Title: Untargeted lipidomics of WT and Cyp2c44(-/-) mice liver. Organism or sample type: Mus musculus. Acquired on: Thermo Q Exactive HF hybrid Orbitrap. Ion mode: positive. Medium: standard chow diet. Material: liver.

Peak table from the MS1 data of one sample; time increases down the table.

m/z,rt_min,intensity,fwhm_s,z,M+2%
834.5297,7.06,1.1e6,16,-,-
909.5896,7.06,1.1e6,9,-,-
482.3237,7.07,1.0e7,9,-,-
804.5056,7.07,6.1e6,4,1,-
772.5507,7.07,5.8e6,6,1,-
528.4253,7.07,5.0e6,7,1,-
772.5139,7.07,4.4e6,5,1,-
412.7935,7.07,3.7e6,4,2,-
748.5105,7.07,3.3e6,6,1,-
490.4020,7.07,3.0e6,4,-,-
840.5389,7.07,2.6e6,6,1,-
820.5116,7.07,2.3e6,7,1,-
593.4280,7.07,2.0e6,3,-,-
638.4284,7.07,1.2e6,3,-,-
594.4356,7.07,1.2e6,8,-,-
898.5818,7.09,1.1e7,5,1,19
310.3105,7.09,1.1e7,4,1,-
856.5716,7.09,8.9e6,9,1,-
864.5762,7.09,7.9e6,9,1,-
858.5870,7.09,7.6e6,5,1,-
351.2894,7.09,5.9e6,4,-,-
880.5760,7.09,5.7e6,4,1,-
810.5279,7.09,5.6e6,4,-,-
882.5878,7.09,5.3e6,12,1,-
780.5210,7.09,5.1e6,9,1,-
774.5287,7.09,4.9e6,10,1,-
480.3447,7.09,4.8e6,3,-,-
654.4588,7.09,4.6e6,12,1,-
896.5662,7.09,4.1e6,5,1,-
794.4976,7.09,4.0e6,9,1,-
866.5930,7.09,3.8e6,6,-,-
814.5242,7.09,2.5e6,12,1,-
620.4534,7.09,2.4e6,5,-,-
920.5150,7.09,2.0e6,3,-,-
746.4952,7.09,2.0e6,5,-,-
688.4594,7.09,1.8e6,12,-,-
594.3760,7.09,1.8e6,4,-,-
437.3989,7.09,1.7e6,4,-,-
884.6047,7.09,1.7e6,12,-,-
862.5085,7.09,1.7e6,3,-,-
770.4984,7.09,1.7e6,7,-,-
676.4563,7.09,1.6e6,6,-,-
480.4036,7.09,1.4e6,4,-,-
660.5408,7.09,1.4e6,3,-,-
301.2163,7.09,1.2e6,12,-,-
842.5504,7.09,1.2e6,4,-,-
283.2632,7.09,1.2e6,6,-,-
544.4946,7.09,1.1e6,5,-,-
600.5199,7.09,1.1e6,16,-,-
840.5763,7.10,1.1e7,11,1,26
359.3156,7.10,9.2e6,4,-,-
798.5282,7.10,7.8e6,6,1,17
820.5501,7.10,6.3e6,6,1,-
638.3385,7.10,5.6e6,4,1,-
376.3422,7.10,5.1e6,4,-,-
830.5184,7.10,5.0e6,4,1,-
466.3353,7.10,3.7e6,3,1,-
573.4518,7.10,3.3e6,7,1,-
962.5609,7.10,2.4e6,9,1,-
566.5139,7.10,2.3e6,8,-,-
542.4779,7.10,2.2e6,26,-,-
608.4887,7.10,2.0e6,13,-,-
531.3827,7.10,2.0e6,3,-,-
758.5724,7.10,1.9e6,11,1,-
636.4488,7.10,1.9e6,21,-,-
860.4948,7.10,1.7e6,5,-,-
631.4196,7.10,1.7e6,13,-,-
714.5318,7.10,1.6e6,8,-,-
804.5753,7.10,1.3e6,5,-,-
468.4402,7.10,1.3e6,6,-,-
530.4775,7.10,1.3e6,10,-,-
696.4696,7.10,1.1e6,5,-,-
509.4569,7.10,1.1e6,10,-,-
760.5851,7.10,1.1e6,9,-,-
429.2973,7.11,1.1e7,3,1,-
852.5409,7.11,8.1e6,4,1,-
583.4146,7.11,7.6e6,4,1,-
413.3261,7.11,6.1e6,5,1,-
341.3052,7.11,4.5e6,4,-,-
605.3970,7.11,2.5e6,3,-,-
614.5367,7.11,2.3e6,8,1,-
776.5435,7.11,2.3e6,4,-,-
480.3144,7.11,2.0e6,3,-,-
686.5569,7.11,1.9e6,6,-,-
670.4535,7.11,1.9e6,15,-,-
521.4562,7.11,1.8e6,9,-,-
406.2437,7.11,1.2e6,14,-,-
428.4095,7.11,1.2e6,4,-,-
684.5418,7.11,1.2e6,12,-,-
642.5307,7.11,1.1e6,7,-,-
614.5006,7.11,1.1e6,5,-,-
628.5502,7.11,1.1e6,12,-,-
413.2662,7.12,7.5e6,3,1,-
407.3145,7.12,6.5e6,5,-,-
756.5202,7.12,5.9e6,8,1,-
456.4410,7.12,5.6e6,4,1,-
400.3420,7.12,3.4e6,4,-,-
604.4341,7.12,3.3e6,3,-,-
439.4145,7.12,3.0e6,3,-,-
402.3581,7.12,2.5e6,4,-,-
